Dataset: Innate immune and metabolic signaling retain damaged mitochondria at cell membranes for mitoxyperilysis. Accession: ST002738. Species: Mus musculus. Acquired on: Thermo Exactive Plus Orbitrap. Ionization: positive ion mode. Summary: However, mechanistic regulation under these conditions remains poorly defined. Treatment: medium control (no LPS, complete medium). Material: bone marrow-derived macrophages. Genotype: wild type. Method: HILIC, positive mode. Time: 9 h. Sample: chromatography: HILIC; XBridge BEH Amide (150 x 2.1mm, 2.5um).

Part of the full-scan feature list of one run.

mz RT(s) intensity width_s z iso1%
171.0893 768 3.3e5 12 - -
129.9344 768 3.0e5 10 - -
139.0025 768 3.0e5 357 - -
170.9610 768 3.0e5 27 - -
195.0053 768 2.9e5 12 - -
191.8853 768 2.8e5 27 - -
98.0135 768 2.7e5 12 - -
175.9850 768 2.5e5 17 - -
176.9536 768 2.4e5 12 - -
215.0111 768 2.3e5 12 - -
213.9826 768 2.3e5 41 - -
171.1729 768 2.2e5 10 - -
83.0854 770 2.2e6 251 1 8
157.1335 770 2.0e6 10 1 8
172.1564 770 1.4e6 10 - -
144.9821 770 1.0e6 22 - -
146.9802 770 4.9e5 22 - -
90.0629 770 3.9e5 12 - -
180.0765 770 3.9e5 22 - -
311.2572 770 3.2e5 10 - -
342.2378 770 2.9e5 22 - -
127.0726 770 2.8e5 17 - -
138.0661 770 2.5e5 19 - -
318.1803 770 2.5e5 14 - -
162.0582 770 2.4e5 88 - -
274.0915 773 2.7e6 14 1 10
292.1019 773 1.2e6 14 1 14
700.5697 773 4.5e5 10 1 52
520.5082 773 3.0e5 10 - -
862.6215 773 2.6e5 10 - -
555.2916 775 1.0e6 10 - -
213.1959 775 8.5e5 10 - -
243.1334 775 3.1e5 17 - -
599.5473 778 2.5e6 12 1 33
377.1446 778 2.0e6 12 1 16
125.1073 778 1.1e6 12 - -
279.1696 778 8.4e5 19 1 16
88.1120 778 6.9e5 15 - -
559.3229 778 5.3e5 10 - -
151.0057 778 4.2e5 62 - -
528.1796 780 2.9e5 15 - -
304.2110 783 4.9e5 12 - -
159.1491 783 4.0e5 57 - -
441.3314 783 3.5e5 14 - -
160.1807 783 2.2e5 36 - -
187.1440 785 1.3e6 12 1 11
221.1694 785 1.1e6 12 2 23
133.9268 785 1.1e6 10 - -
206.1748 785 9.2e5 12 - -
272.1850 785 6.3e5 10 - -
199.1803 785 6.3e5 12 - -
154.9902 785 5.6e5 10 - -
165.1370 785 5.4e5 318 - -
139.9878 785 4.0e5 10 - -
163.9904 785 3.3e5 24 - -
153.0480 785 2.9e5 7 - -
465.3444 787 1.3e6 10 - -
132.0655 787 3.1e5 24 - -
253.1905 787 2.7e5 17 - -
172.1694 790 6.7e5 12 - -
225.1957 790 3.7e5 10 - -
307.2665 790 2.7e5 10 - -
131.1178 790 2.5e5 53 - -
245.1854 792 2.1e6 14 1 12
342.1761 792 5.0e5 21 - -
139.0499 792 4.8e5 33 - -
228.0975 792 4.2e5 26 - -
138.0427 794 3.1e6 21 1 5
291.0692 794 6.4e5 31 - -
314.1450 794 3.0e5 28 - -
157.1698 794 2.9e5 33 - -
86.0963 797 2.2e6 12 - -
170.0962 797 8.3e5 376 - -
100.1120 797 7.1e5 17 - -
266.1380 799 9.9e5 9 - -
197.1647 799 5.4e5 12 - -
85.0646 799 4.1e5 12 - -
184.1694 802 1.6e6 14 - -
160.0756 802 1.2e6 12 - -
102.0912 802 8.7e5 12 - -
203.1772 802 5.0e5 9 - -
265.1540 802 3.0e5 31 - -
62.0601 802 2.6e5 9 - -
144.1130 802 2.5e5 9 - -
178.1436 802 2.3e5 14 - -
138.1276 804 3.2e6 12 1 8
88.0505 804 4.3e5 9 - -
137.0876 804 3.3e5 31 - -
164.1389 804 2.5e5 38 - -
270.0847 804 2.4e5 28 - -
123.1167 806 1.0e6 9 - -
264.1071 806 5.3e5 12 - -
168.1381 806 4.9e5 9 - -
141.1021 806 4.9e5 14 - -
186.1618 806 3.7e5 9 - -
137.0886 806 3.4e5 17 - -
112.0756 806 3.2e5 9 - -
171.1319 806 2.3e5 12 - -
185.1283 809 5.3e5 17 - -
206.1748 809 5.1e5 9 - -
